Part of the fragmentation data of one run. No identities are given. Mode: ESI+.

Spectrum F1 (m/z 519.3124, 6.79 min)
145.099 [8]
184.003 [7]
184.073 [60]
202.017 [16]
252.268 [38]
264.269 [100]
265.271 [22]
282.278 [25]
339.161 [7]
415.233 [7]
471.291 [16]
483.286 [10]
500.315 [8]
501.300 [92]
502.300 [29]
503.298 [8]
517.242 [8]
517.313 [21]

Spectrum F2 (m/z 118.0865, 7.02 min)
117.969 [13]
118.021 [5]
118.086 [100]

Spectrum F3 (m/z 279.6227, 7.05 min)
109.100 [75]
133.094 [58]
135.116 [100]
136.935 [49]
149.130 [62]
172.951 [51]
195.073 [45]
197.141 [49]
207.011 [54]
210.972 [51]
213.064 [48]
249.732 [49]
250.998 [52]
252.269 [82]
259.113 [75]
261.106 [55]
268.115 [90]
277.122 [63]

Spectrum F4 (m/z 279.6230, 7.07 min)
96.081 [54]
111.115 [59]
127.074 [52]
135.118 [87]
136.117 [80]
145.100 [67]
158.037 [63]
206.114 [100]
211.145 [48]
219.065 [72]
240.100 [63]
245.097 [52]
251.003 [81]
256.004 [50]
259.107 [96]
268.115 [76]
269.111 [52]
277.112 [48]

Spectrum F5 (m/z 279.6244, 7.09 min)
119.018 [57]
123.116 [56]
131.084 [60]
135.115 [72]
137.134 [38]
149.022 [55]
149.131 [64]
185.139 [53]
187.154 [47]
195.136 [37]
240.070 [39]
240.104 [38]
251.116 [55]
264.268 [100]
268.184 [51]
269.122 [59]
270.860 [45]
277.111 [37]

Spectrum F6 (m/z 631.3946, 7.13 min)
121.100 [5]
126.020 [5]
173.135 [5]
187.111 [10]
201.125 [6]
209.130 [7]
211.149 [5]
251.181 [5]
297.183 [6]
299.198 [7]
301.217 [5]
313.181 [9]
315.198 [30]
316.198 [5]
317.212 [100]
318.215 [16]
629.329 [5]
631.386 [6]

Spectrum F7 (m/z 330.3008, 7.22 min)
93.068 [13]
105.030 [7]
126.022 [8]
134.105 [7]
135.083 [7]
147.116 [9]
159.118 [7]
160.043 [7]
174.062 [8]
196.121 [8]
271.209 [10]
282.280 [10]
294.278 [8]
310.152 [12]
314.207 [7]
315.197 [9]
328.160 [8]
330.296 [100]

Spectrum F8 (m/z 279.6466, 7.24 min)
83.084 [37]
95.065 [31]
104.110 [35]
118.923 [100]
149.026 [38]
158.107 [33]
162.138 [33]
167.051 [31]
180.962 [30]
184.075 [79]
186.117 [36]
190.097 [33]
190.967 [34]
203.094 [29]
214.176 [38]
246.970 [29]
264.271 [31]
268.120 [36]

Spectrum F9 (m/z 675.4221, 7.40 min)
282.279 [7]
300.289 [12]
301.297 [5]
323.200 [25]
324.207 [5]
329.170 [7]
339.197 [8]
341.207 [61]
342.208 [10]
344.316 [48]
345.320 [7]
357.204 [100]
358.207 [23]
675.420 [17]

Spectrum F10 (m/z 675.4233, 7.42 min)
282.282 [5]
300.292 [10]
323.198 [17]
324.204 [7]
329.172 [6]
341.209 [63]
342.211 [13]
344.317 [45]
357.204 [100]
358.209 [22]
359.214 [4]
673.398 [4]
675.427 [18]

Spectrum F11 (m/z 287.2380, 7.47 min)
105.070 [11]
109.099 [13]
111.080 [10]
117.071 [12]
136.933 [10]
154.942 [14]
180.957 [11]
184.072 [11]
185.078 [10]
187.148 [21]
198.971 [15]
228.978 [21]
229.197 [13]
256.125 [16]
269.225 [23]
270.227 [10]
277.155 [24]
287.238 [100]

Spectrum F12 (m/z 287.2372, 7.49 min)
104.108 [9]
118.918 [10]
119.091 [11]
121.103 [10]
135.119 [16]
136.936 [13]
147.115 [12]
149.012 [10]
159.054 [13]
172.951 [13]
184.074 [9]
199.155 [17]
201.169 [10]
228.982 [16]
229.200 [10]
277.153 [21]
278.149 [10]
287.236 [100]

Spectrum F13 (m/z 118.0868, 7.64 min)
116.974 [5]
117.100 [5]
118.086 [100]

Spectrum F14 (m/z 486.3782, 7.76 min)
85.027 [4]
104.106 [5]
239.240 [5]
277.219 [5]
313.275 [100]
314.277 [15]
315.271 [4]
467.282 [7]
483.370 [8]
484.366 [7]
486.380 [83]

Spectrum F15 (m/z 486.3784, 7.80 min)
109.100 [5]
147.117 [4]
155.009 [11]
313.275 [100]
314.277 [23]
315.248 [5]
323.255 [4]
449.264 [4]
467.272 [11]
484.370 [7]
486.382 [57]

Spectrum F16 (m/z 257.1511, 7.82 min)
81.069 [14]
97.997 [12]
102.091 [10]
121.064 [12]
147.117 [10]
212.107 [9]
213.147 [15]
228.983 [7]
241.194 [13]
257.152 [100]

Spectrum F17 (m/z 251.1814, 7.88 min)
95.088 [14]
135.014 [14]
136.933 [10]
143.083 [14]
154.944 [9]
163.054 [11]
166.075 [10]
172.951 [29]
178.080 [20]
179.030 [13]
179.088 [9]
180.965 [17]
192.093 [15]
209.135 [22]
212.121 [15]
221.132 [37]
236.158 [100]
251.179 [73]

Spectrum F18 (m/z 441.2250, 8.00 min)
97.103 [1]
107.052 [1]
133.100 [3]
135.080 [3]
145.054 [3]
152.037 [2]
175.145 [2]
184.071 [2]
188.072 [2]
209.143 [2]
227.141 [2]
239.185 [2]
266.281 [2]
366.177 [2]
423.255 [2]
438.303 [2]
439.296 [3]
441.223 [100]

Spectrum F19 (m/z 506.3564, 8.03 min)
86.098 [4]
104.107 [32]
125.000 [15]
139.082 [3]
166.066 [3]
177.160 [4]
184.074 [65]
187.146 [4]
237.092 [3]
240.098 [10]
247.056 [3]
365.307 [17]
366.310 [6]
489.363 [5]
491.352 [4]
503.326 [8]
504.341 [21]
506.360 [100]

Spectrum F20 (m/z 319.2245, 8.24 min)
91.053 [4]
109.098 [5]
125.091 [4]
139.110 [7]
149.101 [7]
152.915 [4]
167.105 [4]
173.129 [4]
177.122 [4]
216.981 [4]
247.131 [4]
248.124 [4]
251.009 [4]
253.185 [5]
272.206 [6]
285.216 [4]
317.213 [17]
319.227 [100]

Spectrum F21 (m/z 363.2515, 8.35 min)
80.062 [5]
85.099 [5]
115.080 [6]
129.055 [5]
133.092 [7]
149.105 [9]
173.128 [6]
186.982 [8]
191.110 [6]
223.133 [7]
293.145 [11]
323.796 [6]
333.943 [8]
345.335 [6]
346.329 [6]
357.147 [10]
357.179 [7]
363.250 [100]

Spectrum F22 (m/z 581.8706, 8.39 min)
184.073 [15]
228.984 [8]
269.154 [8]
291.173 [26]
299.674 [20]
300.178 [14]
387.364 [18]
429.763 [8]
430.280 [12]
431.729 [10]
431.768 [100]
432.273 [29]
432.777 [19]
440.766 [23]
441.273 [9]
452.286 [8]
561.386 [8]
578.406 [14]

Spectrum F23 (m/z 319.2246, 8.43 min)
82.066 [3]
97.068 [3]
117.070 [3]
143.089 [3]
145.042 [3]
175.060 [3]
175.118 [3]
195.104 [3]
213.170 [3]
221.158 [3]
271.205 [3]
273.229 [3]
274.185 [3]
275.176 [2]
301.185 [3]
301.209 [3]
317.213 [18]
319.224 [100]

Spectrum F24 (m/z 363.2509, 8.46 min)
75.044 [5]
87.045 [7]
119.071 [6]
133.103 [8]
149.081 [8]
149.114 [4]
150.112 [4]
167.101 [6]
173.133 [7]
272.267 [4]
321.190 [4]
329.204 [6]
331.196 [5]
341.173 [4]
341.677 [4]
356.293 [4]
361.245 [6]
363.250 [100]

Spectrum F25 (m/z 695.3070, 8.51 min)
184.071 [8]
363.251 [6]
365.281 [5]
375.196 [5]
445.243 [6]
504.252 [5]
517.388 [7]
518.261 [7]
563.266 [15]
564.269 [6]
605.278 [26]
675.418 [6]
677.293 [6]
691.411 [13]
692.427 [11]
693.404 [14]
693.440 [11]
695.307 [100]

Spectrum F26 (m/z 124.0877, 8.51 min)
123.090 [8]
124.036 [18]
124.086 [100]

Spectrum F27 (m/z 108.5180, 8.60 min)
87.005 [100]
96.008 [100]
106.015 [48]

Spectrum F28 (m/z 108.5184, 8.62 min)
87.004 [70]
88.452 [6]
93.618 [7]
94.510 [9]
96.011 [12]
98.511 [100]
108.515 [10]

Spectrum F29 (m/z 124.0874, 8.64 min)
84.958 [5]
124.086 [100]

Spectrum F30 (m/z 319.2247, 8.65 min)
127.098 [16]
155.089 [12]
159.095 [15]
163.153 [16]
167.116 [12]
173.130 [22]
197.134 [13]
201.165 [11]
202.172 [14]
255.215 [14]
257.237 [14]
261.197 [13]
265.150 [17]
268.957 [14]
271.195 [19]
301.215 [12]
317.208 [26]
319.226 [100]

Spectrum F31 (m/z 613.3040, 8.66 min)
171.115 [5]
195.116 [6]
253.194 [5]
254.146 [5]
255.213 [7]
299.144 [11]
299.196 [5]
317.207 [6]
327.133 [7]
327.171 [100]
328.174 [17]
610.439 [5]
611.409 [4]

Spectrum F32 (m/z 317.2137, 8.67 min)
93.070 [12]
124.119 [14]
147.111 [10]
155.087 [17]
167.103 [14]
169.105 [12]
205.098 [14]
240.137 [11]
253.195 [11]
256.214 [10]
269.192 [16]
271.202 [12]
273.139 [10]
297.204 [11]
299.220 [27]
301.212 [17]
315.344 [17]
317.213 [100]

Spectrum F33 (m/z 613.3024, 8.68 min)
131.084 [4]
211.152 [4]
229.131 [5]
239.122 [7]
253.194 [9]
255.215 [7]
271.149 [6]
299.139 [18]
299.196 [6]
300.203 [8]
302.220 [5]
316.206 [6]
327.171 [100]
328.176 [19]
373.186 [4]
439.360 [4]
611.324 [6]
611.385 [6]

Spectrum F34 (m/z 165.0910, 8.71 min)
81.067 [9]
102.970 [6]
109.099 [12]
120.079 [7]
121.062 [11]
122.074 [25]
124.084 [7]
137.093 [5]
165.092 [100]

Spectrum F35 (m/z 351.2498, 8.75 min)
81.073 [7]
98.977 [7]
107.083 [8]
153.004 [8]
160.045 [8]
165.093 [9]
179.031 [7]
234.129 [9]
273.221 [7]
291.678 [7]
294.157 [9]
311.708 [7]
322.179 [14]
331.185 [22]
331.693 [14]
349.215 [8]
349.277 [7]
351.253 [100]

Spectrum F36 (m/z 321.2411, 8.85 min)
95.054 [12]
123.083 [11]
139.115 [11]
151.117 [15]
155.087 [11]
174.090 [11]
174.138 [12]
175.064 [14]
177.086 [12]
207.172 [12]
213.167 [14]
262.131 [11]
274.225 [19]
276.233 [13]
287.128 [11]
298.222 [13]
319.224 [66]
321.239 [100]

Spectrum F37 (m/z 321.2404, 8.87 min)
88.034 [7]
109.100 [9]
121.105 [12]
147.114 [8]
149.136 [10]
151.111 [7]
161.093 [7]
180.084 [13]
187.143 [11]
207.136 [8]
215.178 [7]
257.202 [8]
286.178 [8]
291.172 [12]
301.215 [11]
302.234 [7]
319.229 [30]
321.239 [100]

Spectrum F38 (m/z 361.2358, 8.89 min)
119.085 [76]
133.068 [50]
133.103 [41]
138.100 [50]
141.130 [50]
147.119 [100]
190.081 [50]
209.153 [38]
243.106 [60]
243.217 [38]
247.061 [38]
306.287 [41]
315.166 [44]
316.711 [57]
320.172 [44]
321.328 [47]
332.081 [41]
341.176 [62]

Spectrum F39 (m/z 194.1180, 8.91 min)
113.941 [8]
135.045 [9]
149.011 [7]
153.129 [4]
172.985 [5]
177.056 [8]
194.121 [100]

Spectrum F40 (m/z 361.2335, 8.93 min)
109.098 [23]
119.086 [28]
135.114 [20]
137.059 [13]
146.066 [20]
167.087 [13]
185.131 [13]
197.124 [13]
215.076 [13]
221.217 [13]
237.092 [13]
240.272 [20]
259.214 [15]
261.144 [15]
271.173 [13]
306.172 [14]
348.145 [13]
361.232 [100]

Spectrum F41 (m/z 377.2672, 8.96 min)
75.043 [4]
85.100 [2]
131.006 [4]
131.070 [4]
145.099 [3]
147.116 [3]
175.126 [2]
203.184 [2]
215.128 [2]
240.120 [2]
269.230 [4]
287.239 [3]
288.242 [3]
337.203 [2]
374.759 [5]
375.262 [14]
375.667 [4]
377.266 [100]

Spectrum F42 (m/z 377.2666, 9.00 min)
75.044 [3]
133.103 [6]
147.114 [3]
208.134 [3]
215.137 [3]
217.078 [3]
259.203 [4]
259.239 [5]
269.226 [6]
285.226 [5]
287.237 [6]
288.233 [4]
304.294 [4]
324.234 [3]
367.289 [3]
374.748 [13]
375.260 [10]
377.268 [100]

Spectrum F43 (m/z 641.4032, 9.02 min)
120.994 [8]
193.089 [9]
198.085 [7]
199.021 [33]
217.033 [16]
239.135 [8]
318.293 [8]
347.259 [8]
367.204 [10]
465.368 [79]
466.375 [34]
514.441 [12]
623.449 [8]
638.298 [11]
638.432 [13]
639.422 [17]
639.469 [16]
641.400 [100]

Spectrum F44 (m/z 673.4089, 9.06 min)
279.236 [7]
321.193 [10]
339.195 [12]
340.194 [7]
341.210 [7]
353.177 [8]
355.187 [13]
357.207 [9]
373.201 [10]
374.202 [10]
461.399 [13]
497.360 [17]
498.376 [9]
655.343 [8]
670.372 [22]
670.422 [14]
671.388 [53]
673.404 [100]

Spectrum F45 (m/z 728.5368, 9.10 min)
337.204 [8]
374.259 [34]
374.762 [16]
375.264 [5]
377.266 [100]
378.269 [21]
551.395 [26]
551.897 [16]

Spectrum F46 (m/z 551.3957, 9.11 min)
83.085 [6]
149.012 [11]
184.073 [17]
197.123 [13]
206.128 [9]
243.149 [7]
251.213 [7]
337.203 [19]
355.158 [7]
374.258 [100]
374.762 [49]
375.269 [15]
548.366 [12]
548.422 [7]
549.301 [9]
549.361 [19]
549.468 [7]
551.397 [18]

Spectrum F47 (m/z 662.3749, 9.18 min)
159.115 [13]
163.152 [16]
183.118 [13]
184.072 [16]
197.080 [100]
300.204 [17]
315.199 [15]
319.215 [14]
337.273 [29]
338.260 [14]
349.202 [30]
359.195 [18]
491.372 [13]
645.285 [16]
659.384 [38]
659.448 [34]
660.421 [30]
662.381 [49]

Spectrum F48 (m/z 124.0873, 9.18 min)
123.093 [12]
123.114 [20]
123.965 [4]
124.039 [18]
124.087 [100]
124.119 [9]

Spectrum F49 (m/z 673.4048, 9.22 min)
321.241 [11]
337.190 [8]
339.194 [40]
340.202 [8]
341.209 [8]
355.182 [17]
357.207 [59]
373.201 [14]
374.258 [12]
375.171 [8]
375.218 [9]
497.358 [18]
498.368 [14]
499.370 [11]
669.455 [12]
670.376 [14]
671.394 [100]
673.401 [96]

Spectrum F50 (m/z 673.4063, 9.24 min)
133.104 [5]
246.167 [5]
337.190 [7]
339.195 [15]
340.198 [12]
355.189 [12]
357.205 [29]
358.210 [11]
359.211 [5]
497.356 [26]
498.379 [7]
653.396 [6]
657.409 [7]
670.394 [10]
670.435 [8]
671.390 [72]
671.444 [26]
673.404 [100]

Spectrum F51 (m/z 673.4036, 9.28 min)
319.232 [8]
321.177 [9]
322.189 [9]
337.174 [11]
339.193 [28]
340.202 [11]
341.209 [14]
355.184 [13]
357.203 [35]
373.198 [19]
497.360 [15]
593.485 [9]
670.392 [15]
670.456 [20]
671.308 [10]
671.394 [100]
671.454 [24]
673.402 [100]

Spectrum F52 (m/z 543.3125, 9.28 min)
135.120 [10]
183.116 [8]
209.133 [13]
233.089 [8]
265.122 [15]
267.142 [9]
271.203 [8]
299.201 [10]
317.211 [43]
357.182 [9]
479.278 [9]
512.803 [9]
540.336 [15]
540.393 [9]
540.522 [17]
541.285 [19]
541.383 [19]
543.310 [100]

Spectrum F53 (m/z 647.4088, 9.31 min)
199.019 [11]
249.170 [8]
315.193 [10]
329.170 [10]
331.200 [12]
333.208 [9]
339.191 [9]
348.184 [8]
357.206 [12]
471.377 [59]
472.384 [20]
473.367 [10]
631.449 [8]
644.420 [9]
644.498 [10]
645.423 [27]
645.527 [9]
647.413 [100]

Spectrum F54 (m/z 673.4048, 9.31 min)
299.201 [15]
321.177 [8]
322.188 [7]
337.180 [9]
339.192 [42]
341.218 [8]
355.188 [17]
357.203 [35]
358.204 [8]
373.192 [22]
375.206 [16]
497.363 [13]
499.374 [8]
669.419 [8]
670.374 [13]
671.392 [100]
671.483 [12]
673.404 [90]

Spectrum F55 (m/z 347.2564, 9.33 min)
123.120 [3]
133.035 [3]
135.078 [3]
151.095 [3]
165.064 [3]
167.021 [4]
179.148 [4]
189.106 [4]
206.129 [15]
209.120 [3]
236.153 [3]
295.119 [5]
322.140 [3]
325.191 [5]
331.173 [4]
337.208 [4]
345.241 [10]
347.256 [100]

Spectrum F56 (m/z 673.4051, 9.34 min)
161.095 [6]
323.199 [6]
327.200 [7]
337.721 [5]
339.192 [13]
347.195 [8]
353.173 [9]
355.188 [10]
357.162 [6]
357.202 [22]
373.203 [9]
497.365 [11]
654.442 [5]
670.391 [8]
670.498 [5]
671.392 [57]
671.464 [11]
673.405 [100]

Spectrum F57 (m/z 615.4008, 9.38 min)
155.087 [62]
173.134 [54]
197.133 [30]
211.147 [84]
212.152 [29]
253.195 [78]
254.197 [31]
255.205 [36]
299.200 [66]
315.198 [71]
317.211 [42]
597.391 [35]
597.458 [30]
612.438 [31]
613.343 [32]
613.388 [56]
613.432 [44]
615.401 [100]

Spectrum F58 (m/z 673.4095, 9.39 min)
321.176 [5]
337.178 [4]
339.191 [8]
341.211 [3]
347.256 [5]
355.192 [11]
357.205 [10]
359.223 [3]
373.197 [11]
497.359 [3]
559.435 [3]
655.402 [2]
656.396 [4]
670.423 [4]
670.463 [3]
671.389 [24]
671.465 [9]
673.406 [100]

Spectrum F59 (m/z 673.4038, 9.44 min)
126.021 [7]
301.217 [8]
337.174 [6]
339.192 [27]
341.209 [6]
347.257 [10]
355.188 [14]
357.205 [38]
358.201 [10]
371.181 [8]
373.198 [19]
375.220 [7]
377.200 [6]
655.402 [6]
670.381 [10]
670.442 [11]
671.391 [51]
673.408 [100]

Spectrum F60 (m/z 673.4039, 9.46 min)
321.176 [20]
323.197 [8]
335.208 [9]
337.180 [10]
339.192 [46]
341.208 [11]
355.194 [15]
357.203 [41]
358.196 [9]
359.231 [9]
373.195 [22]
375.212 [9]
495.330 [12]
497.356 [9]
670.377 [8]
670.439 [12]
671.392 [63]
673.405 [100]

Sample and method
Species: Mus musculus
Acquired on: maXis
Preparation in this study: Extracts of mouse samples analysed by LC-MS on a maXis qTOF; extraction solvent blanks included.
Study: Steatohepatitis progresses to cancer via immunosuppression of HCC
